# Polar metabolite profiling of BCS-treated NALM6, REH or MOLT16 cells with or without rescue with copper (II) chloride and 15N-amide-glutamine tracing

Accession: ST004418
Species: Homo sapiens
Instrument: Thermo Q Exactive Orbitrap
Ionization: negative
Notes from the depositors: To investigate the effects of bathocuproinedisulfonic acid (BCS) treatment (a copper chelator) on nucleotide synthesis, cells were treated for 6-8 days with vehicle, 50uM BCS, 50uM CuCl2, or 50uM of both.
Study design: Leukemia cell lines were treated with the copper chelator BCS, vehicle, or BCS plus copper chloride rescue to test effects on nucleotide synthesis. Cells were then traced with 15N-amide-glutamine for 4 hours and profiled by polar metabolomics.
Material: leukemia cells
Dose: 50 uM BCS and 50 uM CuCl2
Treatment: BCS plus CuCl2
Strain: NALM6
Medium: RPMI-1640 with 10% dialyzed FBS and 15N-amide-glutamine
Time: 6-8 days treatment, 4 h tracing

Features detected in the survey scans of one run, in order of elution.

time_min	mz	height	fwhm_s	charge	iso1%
2.42	623.980	1.9e5	5	1	30
2.42	165.998	1.8e5	15	-	-
2.42	179.993	1.8e5	7	-	-
2.42	560.992	1.7e5	4	1	40
2.42	214.146	1.6e5	6	-	-
2.45	149.037	2.1e6	7	1	9
2.45	129.057	1.4e6	7	1	8
2.45	461.042	1.4e6	6	1	21
2.45	475.111	1.3e6	4	1	31
2.45	136.054	5.3e5	6	-	-
2.45	107.063	4.4e5	4	-	-
2.45	151.053	2.6e5	9	-	-
2.45	112.042	1.8e5	7	-	-
2.45	179.990	1.8e5	12	-	-
2.45	167.047	1.7e5	7	-	-
2.45	94.030	1.5e5	7	-	-
2.47	150.003	2.9e6	15	1	8
2.47	661.056	9.0e5	6	1	31
2.47	133.042	4.1e5	12	-	-
2.47	155.994	3.2e5	9	-	-
2.47	515.982	2.8e5	6	-	-
2.47	105.047	2.5e5	7	-	-
2.47	107.037	2.2e5	4	-	-
2.47	134.050	1.7e5	6	-	-
2.49	274.003	3.6e5	13	-	-
2.54	138.021	2.1e6	30	1	8
2.54	306.986	2.0e6	3	1	10
2.54	333.014	1.9e6	4	1	13
2.54	381.981	1.9e6	4	1	12
2.54	424.991	1.5e6	4	-	-
2.54	461.042	1.4e6	4	-	-
2.54	547.964	1.2e6	3	1	27
2.54	242.014	1.2e6	3	-	-
2.54	661.056	1.1e6	3	1	29
2.54	161.991	1.0e6	15	1	10
2.54	182.988	8.8e5	6	-	-
2.54	136.996	8.0e5	16	-	-
2.54	503.982	7.5e5	3	1	16
2.54	293.176	7.5e5	4	-	-
2.54	220.019	7.0e5	3	-	-
2.54	277.029	5.0e5	4	-	-
2.54	332.006	4.6e5	3	-	-
2.54	349.009	3.8e5	3	1	16
2.54	454.969	3.4e5	4	-	-
2.54	515.982	3.3e5	3	-	-
2.54	490.882	3.2e5	4	-	-
2.54	347.035	3.0e5	3	-	-
2.54	135.988	2.8e5	18	-	-
2.54	518.052	2.6e5	3	-	-
2.54	346.051	2.4e5	4	-	-
2.54	364.986	2.4e5	4	-	-
2.54	256.237	2.4e5	4	-	-
2.54	298.943	2.3e5	3	-	-
2.54	147.058	2.1e5	10	-	-
2.54	225.162	2.1e5	4	-	-
2.54	374.245	2.1e5	3	1	22
2.54	124.996	2.0e5	16	-	-
2.54	364.990	1.9e5	4	-	-
2.54	309.171	1.8e5	4	-	-
2.54	265.029	1.8e5	3	-	-
2.54	275.979	1.8e5	3	-	-
2.54	391.286	1.8e5	6	-	-
2.54	122.997	1.8e5	16	-	-
2.54	257.982	1.6e5	4	-	-
2.54	227.203	1.5e5	6	-	-
2.67	121.001	2.5e6	6	-	-
2.67	220.019	4.2e5	7	1	11
2.67	261.937	3.2e5	18	-	-
2.67	179.001	1.7e5	6	-	-
2.77	109.042	1.4e6	7	-	-
2.77	106.042	1.3e6	7	-	-
2.77	83.025	1.1e6	7	-	-
2.77	91.030	5.9e5	7	-	-
2.77	136.053	4.7e5	4	-	-
2.77	148.053	4.6e5	6	-	-
2.77	98.025	4.0e5	15	-	-
2.77	82.041	3.8e5	6	-	-
2.77	95.025	3.6e5	6	-	-
2.77	124.053	3.4e5	7	-	-
2.77	134.038	3.4e5	6	-	-
2.77	120.058	2.9e5	12	-	-
2.77	111.022	2.9e5	7	-	-
2.77	125.037	2.8e5	7	-	-
2.77	130.043	2.7e5	6	-	-
2.77	97.041	2.5e5	7	-	-
2.77	145.053	2.5e5	7	-	-
2.77	129.032	2.4e5	15	-	-
2.77	113.037	2.3e5	7	-	-
2.77	83.014	2.3e5	18	-	-
2.77	171.068	2.1e5	13	-	-
2.77	131.038	2.1e5	6	-	-
2.77	96.009	2.0e5	7	-	-
2.77	105.047	1.9e5	7	-	-
2.77	139.053	1.9e5	12	-	-
2.77	110.038	1.8e5	7	-	-
2.77	257.982	1.7e5	6	-	-
2.77	157.053	1.5e5	12	-	-
2.79	121.042	1.4e6	12	-	-
2.79	132.058	4.4e5	10	-	-
2.79	91.022	4.2e5	21	-	-
